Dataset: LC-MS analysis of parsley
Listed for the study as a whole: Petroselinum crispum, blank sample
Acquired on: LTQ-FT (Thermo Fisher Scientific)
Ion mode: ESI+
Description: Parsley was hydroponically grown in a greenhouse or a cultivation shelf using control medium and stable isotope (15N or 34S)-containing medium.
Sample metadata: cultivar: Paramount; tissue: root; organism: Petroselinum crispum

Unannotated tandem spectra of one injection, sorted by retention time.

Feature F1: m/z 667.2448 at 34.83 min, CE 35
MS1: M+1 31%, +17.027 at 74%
634.7898 100
567.2420 71
628.9792 14
635.3951 14
303.1224 11
568.0147 9
612.9567 8
498.5634 8
584.4591 8
492.0715 7
604.2452 7
624.6959 6
628.3141 6
650.6353 6
517.5451 6
460.4221 5
534.4287 5
614.0994 5

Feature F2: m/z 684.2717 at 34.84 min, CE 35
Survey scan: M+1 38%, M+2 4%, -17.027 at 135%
667.9239 100
343.9337 44
668.8643 37
342.6985 24
505.8140 19
485.3760 19
666.8365 17
638.2020 16
621.4395 10
504.4936 9
511.3332 9
487.8708 9
518.1021 7
326.8092 7
524.2164 7
677.6216 7
666.2313 6
385.2049 5

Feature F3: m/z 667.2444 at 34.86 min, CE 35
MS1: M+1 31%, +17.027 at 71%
644.2061 100
648.3420 100
519.2610 97
505.0988 95
403.3131 88
649.4266 75
342.8908 69
461.2833 64
485.3418 51
471.3232 51
529.1526 48
402.1088 47
357.2354 41
487.0831 41
501.2687 37
486.4013 37
567.4042 37
577.3891 37

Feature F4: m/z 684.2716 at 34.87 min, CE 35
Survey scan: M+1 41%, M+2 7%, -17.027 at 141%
666.8826 100
342.8505 95
504.7382 27
666.0598 15
503.9263 9
325.1207 8
486.8912 7

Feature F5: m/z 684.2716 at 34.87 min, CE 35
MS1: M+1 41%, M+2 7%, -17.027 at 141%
342.7677 100
666.7637 87
504.7826 28
667.6663 12
504.0788 9
341.2232 4
325.1365 4
649.0872 3
486.4523 3

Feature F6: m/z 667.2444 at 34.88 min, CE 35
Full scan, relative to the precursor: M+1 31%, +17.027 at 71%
567.7504 100
649.5302 79
659.4551 50
650.3909 49
566.3710 36
517.6551 30
515.5126 28
641.5530 28
397.3968 25
629.5090 24
554.6918 24
343.1295 20
325.3327 19
538.1374 19
533.3262 18
402.8452 16
546.6582 15
628.7397 15

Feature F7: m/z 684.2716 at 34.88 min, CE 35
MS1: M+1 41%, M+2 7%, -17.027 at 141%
668.0468 100
342.9421 52
605.1328 37
284.3271 34
343.7994 23
668.9129 23
666.9147 16
504.4250 16
443.3361 13
515.2773 12
650.1687 11
344.9330 11
647.3758 9
488.5039 8
575.2487 7
361.1986 7
506.5268 6
548.3365 6

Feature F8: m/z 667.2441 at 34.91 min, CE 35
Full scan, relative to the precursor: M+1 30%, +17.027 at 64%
651.1556 100
535.7117 47
618.2603 39
506.9681 35
650.2408 32
641.7371 25
493.5634 24
633.4356 24
619.4472 21
578.8181 18
397.4028 18
434.8708 18
581.4931 17
537.1531 15
473.2533 15
562.9322 13
373.0513 11

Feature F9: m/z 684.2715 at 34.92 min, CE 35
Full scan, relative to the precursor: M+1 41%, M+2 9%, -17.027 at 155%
668.0125 100
342.9149 50
604.9458 27
504.8327 27
344.1251 18
488.1147 13
325.1867 13
669.0472 11
666.8988 10
523.4763 10
344.9217 9
632.2675 9
425.2625 7
609.8167 7
284.1208 7
358.9944 6
568.0870 5
506.1420 5

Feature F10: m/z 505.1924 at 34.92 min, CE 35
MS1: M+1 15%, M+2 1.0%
311.0762 100
487.3899 83
459.3635 25
379.3052 20
475.1223 16
367.1971 15
383.2061 15
375.0334 12
486.3365 11
356.7229 11
373.0647 10
239.1109 9
495.7201 9
354.6612 8
447.4610 7
469.2627 7
257.1877 7
311.8250 7

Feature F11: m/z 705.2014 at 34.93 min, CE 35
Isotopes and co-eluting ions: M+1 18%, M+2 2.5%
543.3314 100
261.0228 24
423.1009 12
201.1231 8
687.3596 8
381.2646 7
695.5285 6
686.3624 6
431.2859 4
664.0797 4

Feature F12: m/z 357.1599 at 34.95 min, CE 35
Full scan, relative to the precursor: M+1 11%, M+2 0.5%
269.0182 100
251.1993 25
339.2874 7

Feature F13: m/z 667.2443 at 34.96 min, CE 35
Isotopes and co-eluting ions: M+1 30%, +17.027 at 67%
651.4398 100
391.4434 56
559.5407 48
633.2753 35
508.8711 28
497.1050 24
225.2041 24
625.6911 20
465.3403 20
462.8886 19
607.3934 19
646.0882 19
506.3332 16
404.2067 16
487.5787 16
369.0131 14
431.3096 13
539.9247 13

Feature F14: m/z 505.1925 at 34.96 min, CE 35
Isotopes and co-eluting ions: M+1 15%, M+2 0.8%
311.0570 100
487.3242 86
486.3593 64
468.0512 37
325.2530 26
495.0316 21
460.4475 18
447.3447 17
469.4588 17
329.1192 16
451.3423 13
374.3230 12
461.3307 12
414.8810 11
496.1355 11
342.9417 11
357.3447 10
337.3433 10

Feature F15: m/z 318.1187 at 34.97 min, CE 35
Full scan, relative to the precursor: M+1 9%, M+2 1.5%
138.9993 100
300.8726 73
300.1989 32
299.3351 11
308.8425 6
309.7726 5
180.0999 4
271.3089 4
120.9626 4

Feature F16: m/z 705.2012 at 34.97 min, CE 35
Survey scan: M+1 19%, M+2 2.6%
543.2520 100
260.9731 15
381.2264 11
422.9704 9
687.4072 8
363.1110 4
643.8347 4
643.1242 3
686.6710 3

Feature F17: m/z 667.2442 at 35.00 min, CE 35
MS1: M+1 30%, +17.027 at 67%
651.5741 100
632.6122 69
525.0677 62
506.8560 56
443.1415 33
547.5829 32
660.3607 32
573.4551 30
466.0957 29
610.1873 29
334.0401 27
539.3942 27
471.2813 22
449.6721 22

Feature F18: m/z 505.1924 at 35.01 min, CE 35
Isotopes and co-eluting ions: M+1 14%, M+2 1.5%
486.3259 100
487.3643 92
311.1944 74
468.3540 56
469.3964 34
393.8263 18
375.2683 16
373.2300 15
459.2702 12
478.6567 11
432.8971 11
496.9923 10
443.3843 10
389.3974 9
309.1943 8
381.3974 8
429.2617 7
208.9967 6

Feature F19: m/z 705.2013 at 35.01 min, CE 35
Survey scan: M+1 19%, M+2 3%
543.2991 100
687.2568 19
261.0503 18
423.3304 10
630.9397 7
201.1005 7
381.2228 7
587.5251 6
630.0270 5
655.5016 4
559.0257 4
362.2653 4
585.1342 4
459.4209 4
626.6895 4
307.1707 4
246.7695 4
627.3663 3

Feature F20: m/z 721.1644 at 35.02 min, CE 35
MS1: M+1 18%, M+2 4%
559.2038 100
379.0599 25
397.0896 15
276.9292 14
558.1035 13
541.1620 11
439.1074 5
396.0841 5
235.0276 4
349.0532 3

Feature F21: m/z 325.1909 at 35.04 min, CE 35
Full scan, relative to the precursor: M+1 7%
268.1504 100
235.0446 48
249.1700 34
177.0759 24
269.1417 20
307.2621 18
175.1485 10
149.1317 9
131.0841 8
212.1170 4

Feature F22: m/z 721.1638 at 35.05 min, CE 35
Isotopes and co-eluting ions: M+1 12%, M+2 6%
559.1312 100
379.0140 25
541.2041 15
397.1251 15
558.0394 14
277.0145 8
439.2446 5
396.0312 5

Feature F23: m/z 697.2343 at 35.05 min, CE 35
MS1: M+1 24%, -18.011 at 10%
616.2559 100
638.7583 96
670.8997 85
652.5717 81
614.7185 79
647.3340 66
622.2912 63
301.1505 56
549.4096 55
279.2106 47
641.3528 42
380.3509 36
445.1862 36
588.2037 36
531.0125 32
669.3086 31
241.0244 31
679.2447 31

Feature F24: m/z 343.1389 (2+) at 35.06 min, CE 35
138.9785 100
325.1928 78
181.0108 57
324.2878 37
314.4667 32
333.5952 20
297.2757 15
243.1870 12
153.0319 12
239.2257 9
315.1862 9
334.6324 8
298.7648 7
320.3047 7
163.0057 6
312.8050 5
307.1755 5
222.9747 3

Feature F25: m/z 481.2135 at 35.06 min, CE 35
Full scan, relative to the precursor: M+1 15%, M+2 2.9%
351.2026 100
181.0185 43
311.1578 34
463.0573 24
405.3038 15
162.9713 11
333.2490 11
171.1043 7

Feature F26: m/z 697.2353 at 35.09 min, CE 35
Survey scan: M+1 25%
679.2286 100
639.0128 49
668.3768 43
567.1708 39
653.0970 34
548.3724 30
453.6974 28
565.3384 25
687.3680 22
403.2590 21
604.0761 21
643.3856 20
381.1657 20
549.4570 18
431.4505 18
413.4946 17
521.5726 14
566.5137 13

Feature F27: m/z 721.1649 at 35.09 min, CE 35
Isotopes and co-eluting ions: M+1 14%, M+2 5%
559.1713 100
379.1754 22
558.2466 18
277.0187 12
541.2004 11
397.1623 10
439.0976 5
523.1572 4
396.0980 3

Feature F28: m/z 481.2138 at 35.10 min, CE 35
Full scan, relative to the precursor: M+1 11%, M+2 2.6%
351.1188 100
180.9092 33
311.1052 24
405.3395 20
463.3328 17
333.2025 9
163.0013 8
203.0581 6
462.6790 5
171.1533 4

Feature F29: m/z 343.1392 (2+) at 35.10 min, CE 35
180.9076 100
138.9419 98
325.2066 70
297.1368 37
223.1494 32
314.4344 26
324.5374 24
243.1942 22
152.9863 18
135.0736 16
163.0393 15
281.0719 13
287.2083 11
315.4022 11
307.2490 10
192.9458 7
284.2531 6
313.2145 5

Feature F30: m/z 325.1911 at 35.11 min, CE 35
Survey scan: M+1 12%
268.1378 100
235.0968 36
249.0880 25
269.2134 23
177.0138 17
307.1414 15
175.1296 8
149.1139 7
130.9794 6
212.1255 3

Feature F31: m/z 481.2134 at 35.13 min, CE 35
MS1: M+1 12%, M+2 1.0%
351.3120 100
181.0353 40
311.1856 35
463.2985 23
405.2343 16
333.1933 14
162.9342 10
171.0030 7
203.0523 4
462.4101 3

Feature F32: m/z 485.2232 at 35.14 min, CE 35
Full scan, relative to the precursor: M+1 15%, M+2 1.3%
467.2781 100
335.2371 20
323.1185 7
309.1421 5
448.4283 3

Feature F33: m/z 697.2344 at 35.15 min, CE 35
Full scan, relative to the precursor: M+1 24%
679.1899 100
639.4766 40
433.1580 35
668.7182 32
632.7473 30
599.2525 28
508.8070 22
661.5742 21
625.5702 20
289.2230 19
637.9641 16
652.2786 15
567.3546 15
431.0867 15
576.9879 13
333.1491 13
630.5474 13
650.4248 12

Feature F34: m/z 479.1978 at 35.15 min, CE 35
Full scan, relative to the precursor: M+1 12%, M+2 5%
461.2982 100
349.1114 74
311.1922 50
317.1746 41
331.1716 29
181.0724 14
231.0310 8
435.4023 3
163.0177 3
286.9985 3

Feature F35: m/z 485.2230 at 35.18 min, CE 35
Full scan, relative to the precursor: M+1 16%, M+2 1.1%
467.3784 100
335.3093 27
449.0245 12
323.1044 11
309.1213 8
355.4211 6
147.0268 6
321.1242 5
439.2312 4
339.1373 4
466.1494 4
454.3735 3
425.3752 3

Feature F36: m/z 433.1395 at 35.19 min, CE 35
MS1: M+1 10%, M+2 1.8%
301.1307 100
300.3275 13
287.1667 8
415.2433 5
155.0226 4

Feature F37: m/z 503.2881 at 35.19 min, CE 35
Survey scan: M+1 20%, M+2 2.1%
467.4512 100
485.3441 47
466.1971 4
457.3623 3

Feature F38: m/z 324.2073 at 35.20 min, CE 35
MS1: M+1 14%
268.1853 100

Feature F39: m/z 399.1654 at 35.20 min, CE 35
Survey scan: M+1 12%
237.1058 100
162.9838 63
130.9483 24
219.0776 10
381.1243 8
201.0204 7
205.1370 5
160.9434 4
251.1644 3
389.8022 3
148.0057 3

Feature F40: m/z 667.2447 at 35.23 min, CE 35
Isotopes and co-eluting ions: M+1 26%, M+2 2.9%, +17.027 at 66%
649.0488 100
537.1198 49
576.0896 44
527.9536 27
504.5117 26
623.1143 25
647.6494 24
443.2974 23
644.2907 21
533.3336 21
631.5851 21
401.3667 19
465.5438 19
469.4083 16
490.3569 15
431.1853 14
296.2932 14
473.2971 13

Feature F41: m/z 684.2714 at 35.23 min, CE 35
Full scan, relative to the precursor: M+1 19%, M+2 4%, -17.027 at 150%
666.9672 100
342.7994 90
665.4261 35
666.3457 28
504.6845 27
521.3834 16
497.4780 14
603.2078 8
503.5048 8
545.3917 8
587.4457 7
621.4990 7
345.2755 6
602.3206 6
662.7524 6
360.4100 5
641.2794 5
319.2076 5

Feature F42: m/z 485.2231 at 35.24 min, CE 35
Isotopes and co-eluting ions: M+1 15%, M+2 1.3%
467.3875 100
335.3024 11
466.1527 7
449.1838 5
355.3089 3

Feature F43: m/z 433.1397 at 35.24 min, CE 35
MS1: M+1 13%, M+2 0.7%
301.1939 100
300.3266 16
287.1344 6
155.0579 4

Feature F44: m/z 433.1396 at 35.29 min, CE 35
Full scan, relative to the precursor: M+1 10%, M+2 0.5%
301.1120 100
300.1140 11
287.1240 7
415.2489 5
154.9161 4

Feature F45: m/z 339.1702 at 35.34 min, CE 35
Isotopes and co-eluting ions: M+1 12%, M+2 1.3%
321.1047 100
126.9810 74
235.1794 73
176.9851 58
145.0139 51
163.0620 33
171.0815 32
249.1719 29
279.0740 20
189.1262 10
126.1543 4

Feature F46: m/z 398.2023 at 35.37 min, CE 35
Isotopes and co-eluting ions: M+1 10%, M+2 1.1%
295.1197 100
219.0539 54
200.9358 24
259.0029 21
354.3210 19
312.9034 18
380.9764 16
353.3629 15
258.0847 12
363.1021 9
380.2135 8
325.2690 8
231.0234 6
292.9590 5
169.0903 5
163.1032 4
188.9368 4
236.2707 4

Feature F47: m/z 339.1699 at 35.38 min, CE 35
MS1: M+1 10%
321.0916 100
126.9906 80
235.1028 68
176.9872 60
145.0689 55
171.0404 33
162.9854 32
249.1885 30
279.2626 15
188.9955 7
126.1565 6
170.1475 3

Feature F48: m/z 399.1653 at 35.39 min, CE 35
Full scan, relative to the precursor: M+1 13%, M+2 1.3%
237.0139 100
162.9492 65
130.9774 25
294.8528 22
219.0676 18
201.0939 14
381.2317 9
161.0745 5
362.8979 4
167.0685 4
258.8725 4
205.0861 3
380.3737 3

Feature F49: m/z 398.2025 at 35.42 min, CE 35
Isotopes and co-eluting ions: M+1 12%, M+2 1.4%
294.9994 100
219.0112 42
201.1432 11
294.2219 11
380.2131 10
381.0325 8
363.1210 7
353.3509 6
354.1841 5
327.1615 4
188.9668 4
182.9116 4
230.9236 4
222.9636 3
114.9796 3
235.1382 3

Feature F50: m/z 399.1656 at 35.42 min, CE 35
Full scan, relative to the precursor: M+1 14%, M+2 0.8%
237.0964 100
163.0024 61
294.9772 25
130.9400 24
219.0918 21
201.0760 12
381.2836 12
161.0220 5
296.0386 5
258.8839 5
205.0081 4
362.9677 4
380.4525 3

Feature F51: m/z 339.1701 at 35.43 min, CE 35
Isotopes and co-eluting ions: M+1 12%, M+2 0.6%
321.1273 100
177.0465 84
145.0529 67
235.1248 67
163.0114 66
126.9474 64
249.0973 53
171.0666 34
279.2161 27
189.0841 16
129.0459 4
126.0459 3
144.1241 3

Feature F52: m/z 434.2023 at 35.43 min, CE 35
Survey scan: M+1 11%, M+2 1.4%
302.1797 100
301.1038 85
375.1088 51
398.9333 47
366.0164 31
416.1716 22
404.1332 16
415.3089 15
306.9975 9
315.0797 8
237.1467 8
255.0337 8
288.2069 6
416.9088 6
389.3152 5
374.4102 4
155.2022 4
314.3316 3

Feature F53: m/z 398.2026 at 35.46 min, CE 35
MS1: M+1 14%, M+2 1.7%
294.9324 100
219.0643 32
258.8076 28
380.1503 18
200.9252 16
312.7614 12
381.2411 5
362.9404 4
183.0996 3
235.0205 3
352.8356 3

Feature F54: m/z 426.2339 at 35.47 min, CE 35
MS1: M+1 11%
295.1244 100
408.2813 77
407.3516 76
255.0985 66
381.0296 52
388.8258 34
345.2037 28
256.1111 27
219.1164 26
363.1657 24
133.0581 23
276.2196 17
252.9464 16
174.9101 13
326.9993 12
280.1111 12
382.1548 11
296.2381 11

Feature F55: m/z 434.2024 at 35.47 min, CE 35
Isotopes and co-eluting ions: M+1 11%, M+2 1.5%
375.0096 100
301.0665 96
302.1176 90
398.9736 77
366.1147 41
404.1187 34
416.3548 32
415.2135 29
255.0277 27
315.0248 23
237.1487 16
307.0355 14
306.1281 11
288.3074 10
374.2651 9
155.0383 8
389.2209 8
397.3752 6

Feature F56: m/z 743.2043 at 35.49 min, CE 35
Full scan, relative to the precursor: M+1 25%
287.1646 100
449.1414 85
581.2022 30
611.1974 22
419.2328 17
580.4168 12
477.2051 11
636.3033 9
577.6133 8
725.2310 6
317.2888 5
707.4448 4
347.3153 4
445.2656 3

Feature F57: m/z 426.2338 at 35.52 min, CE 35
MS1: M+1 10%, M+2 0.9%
295.0964 100
255.0681 94
408.4684 44
407.3396 34
341.2654 22
177.1616 20
420.1703 19
235.0660 19
293.8033 18
343.0677 16
304.1759 15
315.0660 14
351.7147 14
308.1522 14
390.2264 14
223.1569 13
286.2455 12
410.6605 10

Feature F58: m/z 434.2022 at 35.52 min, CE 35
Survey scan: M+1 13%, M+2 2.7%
375.1217 100
398.8810 77
302.0657 63
366.0761 61
301.1337 59
416.3301 54
404.1733 46
255.0158 36
415.2096 30
303.3162 27
374.4299 22
307.1250 16
397.8050 15
304.2198 14
315.0063 13
237.0553 12
371.0754 11
348.0135 10

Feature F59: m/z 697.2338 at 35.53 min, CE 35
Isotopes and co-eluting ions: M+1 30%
668.3971 100
678.4738 63
503.2485 32
679.4080 31
403.4544 30
523.4728 28
687.3848 26
688.8021 26
387.1087 22
385.0618 18
433.2753 15
625.3858 15
661.5183 13
253.1068 13
325.3209 13
381.3885 13
464.2693 12
252.2596 12

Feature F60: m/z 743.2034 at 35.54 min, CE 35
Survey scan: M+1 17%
287.1248 100
449.1246 63
581.0480 34
702.3665 11
725.3201 8
568.8925 7
655.3998 6
329.0156 5
695.3475 5
595.2366 5
514.9933 5
735.7661 4
611.2310 4
626.5248 4
706.5002 4
613.0416 4
233.2587 3
237.1882 3

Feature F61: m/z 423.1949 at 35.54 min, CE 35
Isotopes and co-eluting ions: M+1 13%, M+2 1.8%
253.0569 100
293.1763 41
405.2982 28
171.0901 11
275.1740 10
153.1062 6
235.1316 5
122.9392 5
135.0780 4
379.1756 3
202.9452 3

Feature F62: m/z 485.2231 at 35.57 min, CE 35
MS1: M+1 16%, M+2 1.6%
467.3111 100
395.2930 16
439.5204 14
355.1936 9
449.3944 7
335.1846 7
305.1395 5
321.0892 4
323.2568 4
319.1136 3
147.1147 3

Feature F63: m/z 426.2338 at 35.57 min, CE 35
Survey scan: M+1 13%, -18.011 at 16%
294.9998 100
408.2131 53
407.1921 41
405.7832 30
255.2520 29
256.1995 25
280.1387 22
381.2164 21
360.7934 20
416.1752 20
415.2169 16
417.2900 13
344.9772 13
376.2820 11
210.2462 11
244.1166 10
124.1405 9
352.3374 9

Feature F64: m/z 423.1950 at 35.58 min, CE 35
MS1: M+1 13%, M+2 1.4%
253.0082 100
293.1754 50
405.0792 32
171.0633 14
275.1608 10
122.9743 6
153.0628 6
135.1046 5
203.0361 4
292.2254 4
219.0352 3

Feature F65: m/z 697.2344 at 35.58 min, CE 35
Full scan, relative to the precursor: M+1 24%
679.4349 100
678.3621 73
681.9033 58
523.6174 56
544.3718 51
493.0930 46
644.3662 38
543.1813 36
661.3987 35
458.3635 35
565.4675 33
668.5404 32
662.0025 32
315.1432 27
517.6841 27
567.0394 24
689.0361 24
613.6671 22

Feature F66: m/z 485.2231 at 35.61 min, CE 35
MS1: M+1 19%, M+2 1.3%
467.3365 100
449.5209 18
395.1780 15
338.9093 12
355.1359 11
305.1894 9
323.2949 7
321.1915 6
146.9827 6
335.3535 6
421.2189 6
320.2749 5
403.4035 5
363.2504 5
400.8568 4
389.2432 4
439.1850 4
423.7227 4

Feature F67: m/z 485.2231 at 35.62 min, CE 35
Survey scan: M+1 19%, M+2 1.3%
468.2155 100
467.2820 51
422.2234 14
395.2794 14
340.1610 13
419.9650 10
450.4612 10
449.1803 10
477.8470 8
335.0924 8
425.2015 7
339.2575 7
439.2965 6
426.4458 6
322.0476 5
407.3816 5
183.0846 5
385.9124 5

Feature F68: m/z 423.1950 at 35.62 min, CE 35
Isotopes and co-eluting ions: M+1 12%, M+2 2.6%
253.0630 100
293.2000 39
405.2406 23
171.1075 11
275.1250 8
135.0570 4
122.9231 4
203.1804 4
404.4469 4
379.1690 3
153.0622 3

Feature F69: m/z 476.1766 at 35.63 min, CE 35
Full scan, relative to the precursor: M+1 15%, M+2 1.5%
279.1105 100
165.0219 59
309.1188 51
146.9088 34
207.0403 27
312.0445 23
189.0376 17
261.1130 14
150.0437 11
344.2150 11
346.3301 10
296.2412 10
297.0226 7
335.1687 7
442.9098 7
458.0767 6
457.3701 6
467.3195 6

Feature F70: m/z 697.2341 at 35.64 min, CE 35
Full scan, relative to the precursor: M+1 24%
679.2735 100
660.1197 85
490.8995 61
315.1669 57
653.2175 51
682.1252 44
563.4071 40
667.2280 37
635.4931 36
649.0377 36
520.3815 32
659.1737 32
650.8458 29
503.2668 28
521.2070 26
372.2267 25
527.5674 23
504.5220 23

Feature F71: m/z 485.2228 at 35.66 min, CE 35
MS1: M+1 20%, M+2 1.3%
467.3331 100
320.9052 25
338.8794 21
305.1748 12
308.8483 6
363.3453 6
146.8727 6
439.4571 4
449.5388 4
163.0999 4
348.7472 3

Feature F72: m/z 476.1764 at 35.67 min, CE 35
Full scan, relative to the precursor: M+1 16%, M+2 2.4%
279.0930 100
165.0590 56
326.8227 43
147.0327 33
189.0788 22
207.0103 19
312.0601 17
297.1923 15
326.1881 15
309.1917 13
258.7465 13
344.2102 13
295.0126 10
243.0387 9
418.8858 8
261.2106 6
417.3407 5
458.3640 5

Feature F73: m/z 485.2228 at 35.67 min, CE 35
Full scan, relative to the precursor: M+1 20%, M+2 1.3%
468.3498 100
467.4044 89
476.7824 25
449.4305 18
310.0195 16
322.1298 15
321.0449 15
339.1842 13
442.7022 11
340.0483 9
419.2357 6
412.2579 6
393.3528 5
319.1318 5
305.8971 5
346.3319 5
448.2300 5
451.2302 5

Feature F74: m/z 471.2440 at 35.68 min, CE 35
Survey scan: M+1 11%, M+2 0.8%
427.3119 100
462.2548 18
380.7318 14
453.3463 11
309.2042 8
305.1830 7
345.3331 6
404.8801 6
409.3562 5
355.0150 5
341.3532 5
379.2972 4
287.0548 4
367.6935 4
333.2318 3
